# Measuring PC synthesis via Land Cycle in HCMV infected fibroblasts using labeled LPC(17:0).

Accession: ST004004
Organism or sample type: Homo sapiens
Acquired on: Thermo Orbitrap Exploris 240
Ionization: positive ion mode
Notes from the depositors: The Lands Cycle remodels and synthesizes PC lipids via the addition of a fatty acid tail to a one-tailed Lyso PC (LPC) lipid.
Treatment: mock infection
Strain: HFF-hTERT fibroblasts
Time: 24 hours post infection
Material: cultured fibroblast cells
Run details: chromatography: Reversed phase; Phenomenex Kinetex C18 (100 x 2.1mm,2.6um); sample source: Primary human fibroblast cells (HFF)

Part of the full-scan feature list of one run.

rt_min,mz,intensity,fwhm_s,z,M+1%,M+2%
18.87,349.2948,6.1e4,114,-,-,-
18.88,904.8313,8.6e4,31,-,-,-
18.88,488.3006,8.0e4,246,-,-,-
18.94,457.1986,6.4e4,59,-,-,-
18.94,878.8164,5.4e4,8,-,-,-
18.98,449.1546,4.9e4,162,-,-,-
19.01,962.9084,6.6e4,14,-,-,-
19.20,428.1760,8.3e4,224,-,-,-
19.25,646.4733,7.4e4,142,-,-,-
19.25,904.8306,5.6e4,8,-,-,-
19.31,532.3632,6.6e4,40,-,-,-
19.34,353.2661,7.7e4,190,-,-,-
19.38,904.8314,5.4e4,10,-,-,-
19.46,878.8166,6.7e4,60,-,-,-
19.49,302.3053,6.6e4,334,-,-,-
19.49,626.2327,4.9e4,45,-,-,-
19.54,286.3015,7.9e4,162,-,-,-
19.56,904.8304,5.7e4,7,-,-,-
19.58,461.2897,4.8e4,249,-,-,-
19.68,470.2230,5.8e4,188,-,-,-
19.68,426.3425,5.8e4,138,-,-,-
19.69,586.4524,1.8e5,475,-,-,-
19.75,393.2911,7.7e4,11,-,-,-
19.77,484.2752,9.1e4,402,-,-,-
19.83,335.2791,8.0e4,150,-,-,-
19.86,574.3161,7.1e4,364,-,-,-
19.87,572.4883,1.5e5,322,-,-,-
19.90,440.3581,1.3e5,431,-,-,-
19.90,503.3559,1.3e5,226,-,-,-
19.91,904.8317,7.0e4,33,-,-,-
19.98,452.3217,4.9e4,327,-,-,-
20.06,474.0711,1.5e5,197,-,-,-
20.17,371.3155,5.6e4,47,-,-,-
20.23,441.2974,7.6e4,72,-,-,-
20.23,285.1539,5.1e4,104,-,-,-
20.38,906.7588,4.9e4,123,-,-,-
20.39,573.4400,8.3e4,45,-,-,-
20.39,904.8324,7.1e4,7,-,-,-
20.39,966.8472,4.9e4,53,-,-,-
20.43,906.2577,5.4e4,44,-,-,-
